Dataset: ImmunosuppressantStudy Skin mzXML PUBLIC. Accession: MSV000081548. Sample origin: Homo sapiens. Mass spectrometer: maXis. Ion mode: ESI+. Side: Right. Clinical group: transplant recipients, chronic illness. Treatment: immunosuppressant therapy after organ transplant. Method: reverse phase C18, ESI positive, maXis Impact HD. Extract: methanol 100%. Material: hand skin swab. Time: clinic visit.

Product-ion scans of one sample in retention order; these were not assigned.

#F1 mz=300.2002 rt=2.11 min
84.0434/68;85.0707/62
94.0385/105;98.9740/77
110.0786/68;122.0344/261
133.0898/64;134.9964/71
137.0595/999;153.0136/66
179.0305/77;181.0621/134
189.0390/68;191.0706/77
192.0821/62;195.0161/64
197.0507/96;213.0890/88
241.0879/71;243.0803/64
247.0144/83;249.1285/66

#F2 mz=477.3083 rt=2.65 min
89.0621/248;123.0801/212
133.0851/999;134.0905/242
137.0586/272;151.0400/412
159.0683/254;173.0356/206
177.1126/497;195.1218/266
211.0759/436;238.0931/351
244.1371/206;246.0451/224
267.1629/375;269.1285/224
279.1370/751;283.0750/224
307.1230/291;378.1536/224
395.0564/212;421.1566/279

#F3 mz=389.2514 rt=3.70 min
97.1028/112;109.1020/82
111.0838/75;142.0793/86
146.1097/84;156.0637/80
168.0813/90;195.0691/127
215.0702/86;217.0766/77
219.0526/90;220.0679/77
227.1041/77;236.0834/75
245.1354/90;253.0383/75
260.1454/95;277.0610/108
305.0800/151;323.1076/75
333.1681/140;389.2471/999

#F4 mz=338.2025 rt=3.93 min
95.0862/180;97.0713/174
99.0493/180;113.0591/169
123.0809/190;123.1221/185
125.0988/169;132.0807/217
136.0605/174;158.0602/174
163.0687/211;176.0665/174
177.0986/174;179.0971/190
185.1275/164;217.0325/164
217.1205/174;273.1783/164
291.1579/227;336.1832/254
336.2359/280;338.1993/999

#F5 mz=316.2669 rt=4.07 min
95.0860/92;137.1307/43
153.0924/40;155.1420/161
212.1993/999;213.2019/128

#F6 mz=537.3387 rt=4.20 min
97.0360/48;131.0824/66
151.1104/47;166.0554/51
177.0571/51;184.0745/89
223.1360/66;245.1513/56
247.1740/50;265.1412/92
291.1938/59;297.0647/51
336.1824/55;351.2128/48
359.2573/48;363.1367/59
393.2282/61;419.2406/57
517.3180/54;521.2995/52
535.3215/361;537.3376/999

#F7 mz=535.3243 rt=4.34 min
87.0567/75;109.1029/96
137.0572/119;147.0450/87
151.0759/90;151.1078/117
161.0956/79;163.0745/87
235.1013/90;248.0984/85
249.1427/110;265.1370/81
309.1669/123;334.1685/87
343.1692/81;418.2307/77
421.2375/83;475.2544/104
477.2796/83;517.3193/104
533.3113/223;535.3212/999

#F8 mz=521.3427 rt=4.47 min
121.1020/94;123.0793/108
155.0676/168;175.1007/138
176.1512/97;177.1180/105
183.0821/166;183.1091/105
207.1358/149;216.1094/121
223.0867/130;228.1413/97
241.0540/102;265.1154/105
360.2660/116;364.2383/102
371.2075/99;461.2766/113
495.1702/108;505.3331/127
519.2994/345;521.3421/999

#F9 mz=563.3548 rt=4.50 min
99.0595/128;100.9211/121
111.0859/145;123.0389/118
156.9805/128;163.0742/121
165.1278/114;192.1484/138
259.1667/121;279.1551/141
344.1773/118;363.2174/121
365.1890/128;385.1848/124
463.2546/131;463.3129/131
507.2567/165;507.3260/138
525.3175/138;547.3563/128
561.3387/441;563.3527/999

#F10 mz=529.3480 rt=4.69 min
81.0347/97;86.0969/113
100.0746/100;118.0859/111
127.0800/127;133.1019/147
165.0945/102;177.1255/119
181.1269/97;197.1186/144
215.1881/102;221.1159/100
225.1186/97;227.1375/105
329.1652/111;347.1317/97
355.1172/116;367.0102/122
387.2462/97;482.2951/105
509.2453/116;529.3513/999

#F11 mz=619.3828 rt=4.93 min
168.0019/89;190.1125/84
247.9311/84;254.9234/100
288.9215/91;289.9460/105
291.9421/110;316.9266/100
331.9534/169;351.9660/89
352.9331/115;393.9672/290
413.9747/81;415.9740/180
455.9868/260;457.9882/115
475.9984/296;477.9889/330
540.0056/999;558.0145/432
559.0214/100;617.3579/122

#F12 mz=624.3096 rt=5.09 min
393.9727/60;477.9872/58
540.0058/189;558.0157/52
622.0288/999;624.3084/57

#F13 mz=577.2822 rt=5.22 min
87.0475/100;91.0500/93
125.0954/157;142.9382/250
151.1154/83;153.0890/81
161.0950/83;168.0890/86
177.0940/81;189.0472/81
189.1094/174;227.1265/193
237.1065/93;252.0445/86
277.1789/86;279.1600/88
311.1266/999;329.1360/114
329.2433/83;399.2368/88
407.1931/83;539.3101/131

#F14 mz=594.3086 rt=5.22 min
97.0991/56;105.0640/56
124.1229/66;139.0525/56
142.9364/126;179.1067/66
183.1468/63;207.1006/66
227.1257/124;230.2458/134
275.2031/76;311.1241/999
312.1289/214;313.1245/138
319.1926/61;329.1342/110
385.2262/70;387.2260/61
387.2447/93;415.2318/83
437.2205/63;525.3516/87

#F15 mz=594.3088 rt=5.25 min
93.0677/147;97.1001/99
110.1036/83;125.0946/228
135.1144/86;137.0604/157
142.9361/407;195.1050/83
205.1620/99;211.0917/114
227.1262/106;245.1478/137
281.1917/89;311.1280/999
312.1288/296;329.1354/185
349.2052/101;351.1803/114
380.2205/91;419.2522/101
437.2085/157;493.2840/96

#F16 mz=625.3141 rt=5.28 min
227.1275/50;393.9699/85
413.9778/48;457.9776/54
475.9907/60;477.9882/85
540.0049/193;541.0063/70
558.0176/79;622.0292/999
623.0309/385;625.3210/156

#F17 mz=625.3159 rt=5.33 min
311.1289/54;393.9742/46
475.9915/49;477.9916/68
540.0065/170;558.0211/57
622.0292/999;623.0298/359
625.3173/155

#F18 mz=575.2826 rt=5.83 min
89.0597/104;107.0863/44
133.0868/135;141.0936/43
159.1195/46;164.0774/42
177.1088/83;221.1371/59
227.1301/48;235.2000/42
258.2781/81;267.1134/42
283.1721/68;319.1821/45
365.1587/42;378.2390/44
415.2471/56;416.2661/82
455.3359/138;456.3359/42
495.3283/72;575.2833/999

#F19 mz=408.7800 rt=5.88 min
89.0587/571;117.0914/457
133.0861/742;139.0521/542
151.1131/642;161.1321/442
177.1182/714;190.9554/885
209.0915/814;212.9332/485
221.1476/471;227.1072/457
235.0810/457;250.0002/628
289.1576/557;295.1837/471
311.2568/999;325.1586/457
333.1819/970;375.2551/657
385.2299/599;385.7354/557

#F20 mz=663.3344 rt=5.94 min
99.0440/33;111.0829/32
113.0929/28;137.0657/29
147.1183/34;157.0826/48
171.1049/30;193.1278/40
207.1376/40;216.9883/28
238.1592/28;245.1554/30
285.1491/29;311.2560/38
339.1485/35;385.2850/32
409.1882/29;543.3843/60
550.3023/31;562.3963/47
624.4212/29;663.3362/999

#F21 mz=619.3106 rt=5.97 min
241.1621/41;248.9744/46
269.9397/63;273.1914/44
290.9152/50;311.9520/51
331.9539/90;371.9675/57
393.9705/58;394.9850/41
413.9776/45;415.9773/87
433.9873/40;475.9944/158
477.9889/160;478.9733/42
499.3648/123;540.0063/255
541.0062/54;558.0173/128
617.3671/46;619.3082/999

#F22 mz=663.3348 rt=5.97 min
105.0721/35;117.0707/34
171.1207/61;190.9191/48
196.0910/35;197.0795/38
279.1716/37;292.1631/46
337.1348/38;339.1626/68
357.2269/34;369.1689/48
371.1469/39;395.2938/43
470.3019/37;481.7593/34
543.3849/47;562.4045/40
563.4067/72;627.3825/39
661.3593/71;663.3369/999

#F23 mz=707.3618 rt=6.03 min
127.0688/41;133.0865/63
139.1111/48;143.1066/41
169.0922/40;177.1168/40
195.0940/41;205.1563/39
271.1119/40;319.1605/40
355.2840/65;365.1334/54
377.2209/40;410.8339/45
417.2851/53;457.2179/49
587.4059/52;605.4230/67
607.4253/116;682.0984/48
705.4784/43;707.3585/999

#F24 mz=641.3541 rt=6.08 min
107.0801/90;133.0943/81
134.0863/88;163.1123/72
177.1126/88;181.0372/72
195.0690/79;197.0763/79
225.1109/75;239.1285/96
281.2498/88;305.0743/79
383.1935/75;399.3084/75
417.1630/75;419.2767/75
435.3182/77;527.2886/77
561.3947/999;562.4019/307
563.4022/129;639.3993/125

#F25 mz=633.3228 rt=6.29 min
133.0881/33;142.0887/27
161.0687/27;179.1237/29
190.1357/27;213.1189/35
261.1354/28;286.3106/28
291.2209/37;319.2160/42
321.0808/27;329.1636/30
335.1266/34;367.1995/36
376.2852/37;475.0340/28
513.3219/38;513.3818/78
514.3900/34;515.3844/34
553.3716/34;633.3252/999

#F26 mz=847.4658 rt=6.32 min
111.0627/96;133.0873/91
135.1167/85;149.0003/139
151.0713/85;227.1315/104
313.2729/139;314.2784/187
399.1676/96;427.2105/91
430.2018/107;471.2395/110
501.2483/139;547.2890/118
591.2271/166;659.3610/120
661.0532/91;751.5181/409
752.5234/289;755.5366/91
845.5136/125;847.4647/999

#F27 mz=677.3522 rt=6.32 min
165.0893/50;177.1132/37
179.1078/33;187.1135/47
195.0606/35;209.1201/43
213.1073/35;235.1967/35
247.2094/31;253.1534/32
273.1436/48;287.1605/32
293.0795/31;313.2784/33
401.2313/32;418.2950/35
454.3012/37;557.4021/70
558.4045/38;569.3454/32
675.3570/69;677.3501/999

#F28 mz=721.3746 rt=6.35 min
151.1129/70;173.1194/39
177.1110/46;183.1171/41
201.1287/40;209.1184/71
227.1250/81;243.2169/51
247.1647/47;247.2023/55
262.2245/42;281.2386/40
291.2333/51;325.2230/40
352.1775/42;383.1834/69
400.3224/42;410.8702/41
546.2880/44;621.4527/49
719.4271/50;721.3773/999

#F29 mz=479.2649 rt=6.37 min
109.1258/82;124.9586/73
133.0814/75;149.1317/94
160.9905/73;181.1016/80
189.0527/101;203.1759/78
247.0803/71;251.1633/78
256.0471/73;261.0552/80
337.2813/75;341.2244/94
347.1616/103;365.1358/71
376.1465/73;399.3051/999
400.3106/133;401.3214/107
432.2905/85;477.2724/75

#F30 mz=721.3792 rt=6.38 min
89.0607/58;133.0872/44
149.1317/42;174.0693/43
219.1530/40;241.1592/45
258.1226/44;291.2298/55
349.2443/42;363.1104/42
383.1808/80;383.2790/45
384.1945/54;455.2868/44
477.3289/42;601.4311/44
620.4337/54;621.4417/56
718.3994/48;719.3935/65
719.4730/72;721.3777/999

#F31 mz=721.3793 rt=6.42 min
107.0863/36;135.0889/36
189.1266/43;227.1310/61
231.0585/38;249.2133/36
267.1620/43;289.0670/48
303.1572/35;326.2760/40
349.2535/38;367.2468/40
377.1086/36;511.2922/41
545.3620/41;563.1302/42
596.6965/35;601.4280/43
686.7977/38;718.4512/36
719.4881/572;721.3743/999

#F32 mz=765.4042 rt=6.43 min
81.0634/94;103.0811/84
201.1512/72;325.2693/60
326.2760/116;341.1844/63
362.2037/72;427.2199/101
431.2166/94;450.9077/72
471.2339/82;567.6856/72
645.4480/77;664.4659/87
666.4742/67;693.4785/72
763.4293/72;763.5502/53
765.4008/999

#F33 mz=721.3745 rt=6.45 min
129.0972/40;132.9863/41
184.0715/40;210.0918/34
239.1531/42;265.1280/35
296.0806/34;301.1046/32
302.1146/32;307.1964/35
345.2495/38;395.1673/37
435.2310/46;463.2417/43
482.2973/33;600.6915/33
601.4231/62;620.4383/56
621.4440/45;719.4228/91
719.4921/228;721.3773/999

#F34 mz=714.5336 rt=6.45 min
105.0742/52;133.0932/58
139.0830/66;139.1182/52
174.1534/58;183.2034/57
184.0733/57;279.1817/52
322.2633/58;383.3412/57
399.2076/55;416.2606/68
445.2591/52;471.2331/60
520.3335/63;560.3032/52
615.4783/60;619.4374/999
620.4402/144;633.4506/68
655.0662/52;712.4586/79

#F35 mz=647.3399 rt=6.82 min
102.0526/29;125.0833/36
135.1145/32;141.0936/31
154.0946/33;169.0897/28
195.1132/32;200.1556/30
219.1379/31;223.1392/31
249.0972/30;251.0939/32
255.2066/28;293.8986/34
306.1119/33;395.2863/29
421.3510/30;435.3268/42
462.3295/36;527.3886/51
629.3722/31;647.3397/999

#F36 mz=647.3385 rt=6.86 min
97.1028/76;107.0831/57
133.1042/64;171.1078/64
185.0959/59;210.1149/59
229.1163/72;258.0965/60
264.2083/64;273.1554/72
305.9029/64;308.1990/66
329.2000/72;355.2020/78
399.2364/57;401.2136/55
449.3067/60;508.3024/59
527.3902/115;599.3794/59
645.1954/62;647.3427/999

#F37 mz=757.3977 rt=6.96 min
97.0223/58;135.0473/58
152.0080/77;167.0243/53
177.0827/55;181.0854/53
195.1028/59;198.0844/58
229.1071/96;267.1198/59
282.1410/56;325.1268/56
335.1158/63;339.1444/208
340.1513/75;341.1470/59
357.1532/191;358.1560/58
359.1592/56;374.2293/58
542.3527/55;757.3959/999

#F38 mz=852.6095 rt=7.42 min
109.0988/20;117.0926/21
175.1597/28;188.0956/19
210.0774/21;223.0975/19
231.1891/18;234.1718/19
279.1319/19;284.2692/18
285.2807/22;313.2680/18
367.1478/24;419.2320/22
457.1797/18;535.3218/19
575.4990/31;654.4805/21
849.5242/26;849.5908/23
850.6337/19;852.6089/999

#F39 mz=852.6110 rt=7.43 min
175.0008/13;232.1923/16
271.1450/13;290.2447/13
313.1606/10;351.2516/13
397.1931/14;423.1980/10
425.2869/15;433.3224/15
506.2081/14;519.2806/13
553.2703/12;670.3799/15
705.4032/14;777.4752/12
848.5425/10;848.6412/11
849.3917/16;849.4380/12
850.5408/12;852.6097/999

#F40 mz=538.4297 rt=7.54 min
89.0619/64;97.1007/64
154.0351/60;154.0994/53
171.1404/52;177.1648/57
201.0382/55;207.1291/59
211.0957/60;211.1321/73
221.1088/53;224.0663/60
263.1636/59;283.2156/89
283.2626/999;284.2640/371
297.1779/84;309.1218/55
363.2884/55;425.1526/53
469.3263/59;515.3347/57

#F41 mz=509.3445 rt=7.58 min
107.0842/54;111.0795/50
119.0843/51;123.0403/61
123.0778/55;133.0885/131
161.0915/60;163.1453/52
171.1571/51;179.1104/60
197.0778/73;229.1945/51
264.1304/51;299.3102/50
310.3175/54;351.1765/51
359.2157/54;461.2634/58
506.3546/70;507.3307/71
507.3692/178;509.3425/999

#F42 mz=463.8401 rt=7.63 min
101.0713/468;115.0905/484
122.1100/468;122.9146/500
153.0595/468;153.9538/515
178.0594/546;219.0882/500
228.1859/531;234.9863/484
241.1964/593;297.0204/593
331.2013/500;369.2802/999
370.2659/484;371.2409/734
388.2858/484;389.2495/843
419.2444/624;427.2869/484
429.2975/562;461.3196/562

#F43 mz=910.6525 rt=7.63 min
116.0775/11;159.1387/10
197.0629/11;231.1980/15
237.1526/10;245.1465/11
271.1646/15;293.9669/10
359.2199/14;421.3266/10
503.2864/11;514.2329/10
579.2891/10;657.2092/10
665.8860/11;836.4290/10
906.6979/14;907.5582/12
907.6297/11;907.7047/10
908.7573/20;910.6504/999

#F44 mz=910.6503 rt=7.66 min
115.0776/13;115.1311/15
117.9992/12;123.0448/15
174.1543/12;176.1301/12
189.1157/15;227.1281/15
256.8157/14;327.2374/13
343.2064/14;388.2778/13
525.4156/12;585.1368/13
587.5624/15;607.4273/15
624.4833/13;741.4914/12
906.6886/12;907.6987/13
908.2960/17;910.6498/999

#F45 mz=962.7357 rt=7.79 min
115.1117/499;117.0904/229
157.1277/74;173.1535/999
174.1585/219;175.1333/116
191.0093/67;191.1659/126
203.1364/88;231.1952/421
232.1974/151;251.1889/101
289.2405/145;367.2939/90
405.3232/88;411.2637/69
447.2236/69;483.3606/76
523.3769/82;606.6910/76
945.6935/84;962.7297/507

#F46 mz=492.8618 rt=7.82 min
109.1009/536;115.1110/956
124.0941/521;135.1191/550
173.1572/622;197.1174/536
227.1192/536;233.1752/594
265.1252/594;311.2204/724
314.1993/565;331.2027/622
363.1688/565;369.2640/680
371.2425/912;387.2622/666
389.2524/811;430.2740/999
445.2773/709;445.3119/898
447.2930/898;486.3383/594

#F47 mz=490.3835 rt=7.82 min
99.0533/308;115.1118/299
117.0883/448;121.0998/327
133.0989/448;152.0398/318
156.0164/308;173.1533/999
174.1479/308;193.0440/290
231.1951/514;233.1764/299
265.0571/318;267.1622/299
311.2173/373;313.2047/318
327.2878/355;369.2578/401
371.2394/495;445.3185/364
487.3517/439;488.4090/327

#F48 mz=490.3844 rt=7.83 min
101.0933/333;115.1102/295
116.9955/333;117.0945/333
117.1204/352;118.0944/304
146.0884/304;173.1532/999
174.1587/628;205.1194/342
216.1271/352;231.1990/333
233.1730/628;251.0289/352
277.1393/304;291.1669/333
369.2572/619;389.2438/438
429.2768/419;433.2560/304
441.3349/295;447.2859/590

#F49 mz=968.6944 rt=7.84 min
87.0457/10;89.0582/10
115.1116/11;117.0907/16
173.1532/62;237.1128/10
251.1318/11;253.1430/11
353.0636/13;381.2273/11
417.2285/11;549.3275/11
691.9592/11;792.7081/13
964.7437/33;965.0820/11
967.0504/13;968.6931/999

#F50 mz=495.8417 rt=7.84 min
93.0716/67;123.1156/65
173.1511/119;181.0803/125
231.1932/136;273.0831/81
273.1631/81;290.9155/73
298.2721/81;331.2027/107
360.2171/103;367.1708/65
369.2611/77;371.2492/109
372.2422/91;424.2339/65
429.2540/73;429.2893/107
447.3063/140;495.8416/999

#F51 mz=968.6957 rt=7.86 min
101.0713/19;111.0797/18
115.0756/19;115.1088/20
117.0903/18;173.1558/28
176.1725/19;177.1306/19
198.9910/23;231.1969/14
254.8188/21;355.2378/18
427.8883/19;449.3219/19
469.2925/21;521.4066/19
638.4476/16;952.7610/18
964.7367/32;965.7385/29
967.1342/16;968.6922/999

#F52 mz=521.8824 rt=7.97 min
99.0791/602;117.1398/479
125.0945/506;133.0892/547
157.1228/452;166.9653/506
173.1534/876;231.1918/465
262.0151/547;266.1704/465
343.2286/438;369.2594/602
387.2727/999;427.3075/931
429.2801/835;445.2805/534
445.3097/465;503.3579/630
505.3294/575;519.2615/452
519.3216/780;519.3674/602

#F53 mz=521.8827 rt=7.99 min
115.1120/999;116.1138/544
117.0904/984;173.1528/917
231.1947/559;233.1720/373
291.2172/328;311.2212/641
313.2007/388;369.2646/462
371.2365/395;427.3010/813
429.2858/343;430.2769/320
431.3094/388;447.2979/365
487.3241/388;501.3453/418
503.3590/455;505.3437/679

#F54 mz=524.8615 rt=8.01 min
173.1525/76;174.1541/30
231.1945/24;255.1510/31
273.1651/28;311.2234/39
312.2260/31;369.2637/49
371.2418/35;387.2671/28
389.2521/31;447.2936/33
486.3457/27;505.3332/38
522.5970/27;524.8627/999

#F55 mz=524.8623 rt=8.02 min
116.1167/23;125.0922/24
158.0878/23;173.1548/69
185.1303/23;231.1979/22
311.2173/67;331.2098/39
369.2590/29;372.2376/29
429.2797/36;447.2976/23
485.3409/36;486.3455/24
505.3421/43;522.5980/44
524.8631/999

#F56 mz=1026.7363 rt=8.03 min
115.1118/41;117.0903/12
140.0570/12;173.1549/31
174.1563/10;175.1383/10
300.8097/9;317.2282/10
327.1725/12;390.2895/10
493.3532/14;531.4033/10
587.5533/25;588.5515/9
655.4539/10;893.8296/11
968.9706/10;1022.7879/16
1023.7821/14;1024.6555/9
1025.1293/10;1026.7365/999

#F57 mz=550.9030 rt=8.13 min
108.0757/271;115.0771/263
116.1182/271;117.0889/496
119.0919/248;121.0953/240
133.0827/271;159.1336/271
165.0869/294;167.0835/248
173.1540/999;175.1262/465
231.1939/356;291.2143/403
298.3455/294;299.0555/263
299.3517/248;331.2036/263
401.1955/279;419.2849/256
447.2742/248;549.3773/829

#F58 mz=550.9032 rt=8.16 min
115.1125/502;117.0910/487
173.1536/999;175.1335/196
231.1940/161;233.1742/249
281.1382/143;298.3494/201
369.2614/346;371.2392/228
372.2422/191;389.2469/168
427.3009/226;429.2810/226
445.3195/138;447.2881/151
485.3427/233;487.3232/193
505.3348/196;545.3813/171
549.3677/191

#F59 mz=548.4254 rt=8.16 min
115.1110/258;116.1175/123
117.0900/365;118.0950/300
133.0872/132;173.1532/999
174.1573/144;175.1321/307
209.0826/121;231.1930/153
233.1735/190;291.2164/225
341.2993/146;369.2603/314
371.2367/144;429.2763/158
445.3035/149;487.3251/228
488.3292/144;503.3565/165
505.3339/225;545.3710/190

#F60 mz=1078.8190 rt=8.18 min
115.1113/320;116.1148/52
117.0911/263;159.1351/74
173.1531/999;174.1559/97
175.1326/171;231.1938/371
232.1982/88;233.1730/98
289.2327/95;1061.7898/48
1078.8170/539
